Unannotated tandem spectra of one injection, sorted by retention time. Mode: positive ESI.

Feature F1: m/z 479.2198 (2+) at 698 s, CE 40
         m/z    intensity
     86.0970           36
     87.1002           10
    125.0001           14
    136.9313            7
    163.0156           16
    192.8890            8
    298.9841            7
    300.0844           10
    309.0892           14
    319.1945           12
    400.9469            7
    456.2170          100
    456.7187           43
    457.2216            8

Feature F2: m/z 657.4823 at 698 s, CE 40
         m/z    intensity
     56.9656           16
     86.0966           10
    186.9244           10
    214.9193           20
    232.9288           19
    300.9614           23
    302.8374           12
    319.1946          100
    321.2099           37
    337.2043           59
    338.2076           12
    339.2210           45
    351.2234           11
    375.2218           18

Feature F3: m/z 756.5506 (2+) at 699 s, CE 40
         m/z    intensity
    125.0000           16
    184.0734          100
    283.1943            7
    336.2208            7
    354.2314            9
    396.2418            4
    478.3282            3
    502.3289            6
    756.5486           43

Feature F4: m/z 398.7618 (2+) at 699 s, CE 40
         m/z    intensity
     56.9655           12
     71.0735            6
     86.0969           37
    125.0000           15
    163.0154           16
    313.2048            9
    319.1942          100
    320.1975           16
    321.2100            5
    337.2047           55
    338.2084           10
    339.2206            6
    478.3289           74
    479.3326           16

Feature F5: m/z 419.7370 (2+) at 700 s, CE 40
         m/z    intensity
     98.9758           19
    110.9757           12
    125.0000           11
    128.9860            9
    163.0158           14
    214.1676           14
    226.6032           14
    235.6093            9
    283.1941            8
    396.7342          100
    397.2360           37
    397.7361            9
    405.7396           12
    419.7359           19

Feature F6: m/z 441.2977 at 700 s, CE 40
         m/z    intensity
     56.9657            7
     84.9602           37
    158.9278           52
    176.9383           15
    186.9228           27
    204.9335           15
    214.9175           40
    232.9282          100
    246.9445            7
    250.9387           40
    344.8762            7
    362.8857           29
    380.8958           18
    441.2971           85

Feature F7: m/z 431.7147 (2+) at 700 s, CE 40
         m/z    intensity
     84.9603           11
    136.9311           14
    154.9417           12
    319.1944           19
    337.2047           13
    350.2367           10
    362.2364           13
    408.7116          100
    409.2133           43
    409.7183           15
    422.7093           12
    424.1920           14
    431.7144           41
    473.1976           12

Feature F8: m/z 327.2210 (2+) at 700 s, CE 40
         m/z    intensity
     56.9641           11
     56.9677            5
    196.1114            6
    215.1370            5
    232.9279           11
    250.9389            4
    295.1945           22
    313.2045          100
    314.2080            9
    317.1784           15
    319.1940            9
    327.2230           17
    331.2151           29
    337.2041            6

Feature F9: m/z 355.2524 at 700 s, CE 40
         m/z    intensity
     56.9655           20
     71.9524            4
     73.0474           11
     84.9601            7
     91.0578            9
    210.9215            3
    268.9785            4
    285.0090            8
    300.9827            3
    323.1869           14
    323.2261           28
    341.1998            7
    341.2363          100
    342.2401            8

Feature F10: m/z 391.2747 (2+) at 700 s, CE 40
         m/z    intensity
     84.9602           24
     86.0969           53
    124.9998           17
    149.0235           17
    158.9278           24
    163.0156           20
    214.1703           47
    232.9283           47
    246.9437           38
    303.2171           40
    321.2274          100
    322.2290           33
    478.3293           97
    479.3322           26

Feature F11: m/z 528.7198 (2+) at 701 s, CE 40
         m/z    intensity
     84.9602           25
     86.0969           35
    158.9277           44
    186.9227           27
    214.9175           52
    232.9281          100
    250.9384           35
    310.9149           26
    481.9355           74
    502.3293           16
    528.7186           39
    575.5029           48
    576.5058           15
    842.5210           26

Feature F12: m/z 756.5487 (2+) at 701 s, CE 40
         m/z    intensity
    104.1070            3
    124.9997           17
    163.0152            4
    184.0731          100
    214.8180            4
    283.1940           10
    336.2200           12
    354.2307           15
    396.2411            7
    478.3285            6
    502.3282            9
    756.5443           61

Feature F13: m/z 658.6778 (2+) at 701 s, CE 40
         m/z    intensity
    158.9278           30
    186.9222           21
    213.4302           48
    214.9175           63
    232.9280          100
    250.9384           28
    300.9626           18
    319.1956           17
    362.8852           24
    474.8336           32
    492.8426           28
    575.5012           29
    741.8505           29
    842.5162           23

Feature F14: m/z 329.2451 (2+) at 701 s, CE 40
         m/z    intensity
     56.9654           35
     67.0548           33
     69.0705           35
     81.0703           38
     84.9601           26
     95.0858           35
    131.0015           34
    149.0120           41
    197.1191           66
    319.1940          100
    321.2100           38
    329.2415           83
    337.2043           65
    339.2204           48

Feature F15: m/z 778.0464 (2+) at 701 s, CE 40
         m/z    intensity
    124.9999           15
    136.9310           49
    154.9416           36
    163.0153           14
    184.0735           15
    192.9575           19
    210.9679           31
    319.1942           29
    337.2049           18
    455.1869           37
    473.1972          100
    478.3290           22
    502.3291           19
    778.0451           19

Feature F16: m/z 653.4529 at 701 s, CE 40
         m/z    intensity
     76.0382           12
     84.9599           12
     86.0968           11
    158.9281           17
    214.9176           12
    215.0185           43
    215.0446          100
    232.9288           44
    299.8553           12
    300.9491           18
    317.1781           25
    319.1954           25
    337.2061           20
    474.8394           13

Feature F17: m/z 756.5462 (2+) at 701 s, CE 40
         m/z    intensity
    125.0000           18
    163.0155            4
    184.0735          100
    283.1949           10
    336.2206           11
    354.2315           17
    396.2422            7
    469.2932            3
    478.3289            6
    502.3299            9
    628.4247            4
    756.5458           62

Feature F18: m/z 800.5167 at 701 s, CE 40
         m/z    intensity
     56.9656           36
     86.0969           11
     98.9754            7
    109.9916            8
    184.0735           20
    283.1945           47
    300.9669           10
    301.2051            8
    336.2209           50
    354.2313           67
    396.2421          100
    456.2643           10
    500.2885            7
    754.5084            7

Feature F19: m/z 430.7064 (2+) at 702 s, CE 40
         m/z    intensity
     84.9602           11
    136.9311           13
    154.9417           12
    319.1942           16
    337.2050            9
    350.2363            8
    362.2374           12
    407.7037           26
    408.2055            8
    408.7115          100
    422.7083           13
    424.1927           11
    430.7066           24
    473.1976           10

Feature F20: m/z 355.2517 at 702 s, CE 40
         m/z    intensity
     56.9655           19
     71.9525            4
     73.0474            9
     84.9602            7
     91.0578           10
    210.9229            3
    213.7869           11
    268.9786            4
    285.0102            8
    323.1871           12
    323.2265           26
    341.2003            6
    341.2366          100
    342.2397           10

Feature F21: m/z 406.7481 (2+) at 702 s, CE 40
         m/z    intensity
     56.9655           14
     86.0969           58
    124.9999           17
    158.9276           11
    163.0155           20
    213.5012           31
    232.9288           13
    321.2286           30
    335.1660           60
    375.2572           70
    393.2682           12
    478.3293          100
    479.3331           17
    502.3296           11

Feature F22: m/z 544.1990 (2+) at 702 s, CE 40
         m/z    intensity
     84.9602           31
    158.9279           23
    186.9229           18
    214.9172           23
    218.0337           25
    232.9283           47
    250.9389           21
    319.1943           19
    337.2033           15
    498.1918           32
    498.6945           12
    507.1982          100
    507.6997           43
    530.3207           16

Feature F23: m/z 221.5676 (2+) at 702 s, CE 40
         m/z    intensity
     58.0658           28
     70.9810            8
     84.9602           57
     90.9771           51
     96.0811            9
    114.9181           20
    132.9285           59
    138.0912           13
    160.9233           84
    178.9339           46
    188.9184           42
    196.9446           12
    206.9288          100
    224.9393           59

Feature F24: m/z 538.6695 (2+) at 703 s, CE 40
         m/z    intensity
     84.9602           16
    158.9278           33
    186.9228           33
    204.9334           20
    214.9176           54
    232.9281          100
    238.8937           18
    250.9385           42
    256.9047           16
    362.8858           19
    474.8333           47
    492.1942           84
    492.8429           36
    585.1443           90

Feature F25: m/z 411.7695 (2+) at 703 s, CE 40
         m/z    intensity
     86.0970           66
     97.0653           17
    109.0651           22
    124.9999           20
    163.0157           24
    319.1944          100
    320.1978           31
    321.2104           37
    337.2050           64
    338.2081           18
    339.2205           62
    502.3290           52
    503.3324           29
    504.3442           56

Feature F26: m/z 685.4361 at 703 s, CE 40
         m/z    intensity
     84.9603            3
    158.9278            4
    186.9241            2
    214.0993           10
    214.1258           12
    214.9183            6
    232.9283           10
    250.9377            3
    300.9749            6
    362.8845            2
    464.3109            2
    474.8301            2
    594.3501            2
    685.4355          100

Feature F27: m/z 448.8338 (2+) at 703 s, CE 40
         m/z    intensity
    136.9312           14
    154.9415           16
    160.9235           45
    178.9338           12
    188.9185           81
    206.9290          100
    214.9175           13
    224.9395           41
    232.9282           25
    318.8762           17
    336.8867           67
    354.8974           43
    425.2164           27
    448.8336           14

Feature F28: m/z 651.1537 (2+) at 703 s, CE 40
         m/z    intensity
     95.0856           18
    158.9283           25
    214.9174           24
    221.5907           27
    221.6130           19
    232.9275           55
    250.9394           27
    300.9603           43
    319.1937           18
    337.2368           92
    338.2372          100
    393.2632           20
    394.2652           29
    540.1360           27

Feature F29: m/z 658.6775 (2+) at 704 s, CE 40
         m/z    intensity
    158.9276           27
    186.9232           25
    214.4377           33
    214.4639           20
    214.9174           58
    232.9280          100
    250.9392           31
    362.8857           27
    380.8958           20
    474.8317           29
    492.8420           26
    575.5011           19
    741.8508           25
    842.5218           22

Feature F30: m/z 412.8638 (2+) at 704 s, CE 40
         m/z    intensity
     84.9603           43
     86.0970           83
    214.2502           47
    232.9283           90
    236.9214           80
    250.9384           42
    282.9053           93
    319.1946           83
    321.2099           63
    337.2051           58
    339.2205          100
    366.8786           63
    504.3440           88
    505.3479           42

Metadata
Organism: Triticum aestivum
MS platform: Thermo Q Exactive HF-X Orbitrap
Strain: Zhoumai 22
Method: positive polarity, C18
Material: grain
Extract: 80% methanol
Sample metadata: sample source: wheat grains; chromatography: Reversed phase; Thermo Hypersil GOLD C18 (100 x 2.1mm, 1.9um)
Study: Comparative untargeted metabolomics analysis the wheat grains in cultivars zhengmai 7698 and zhoumai 22
Accession: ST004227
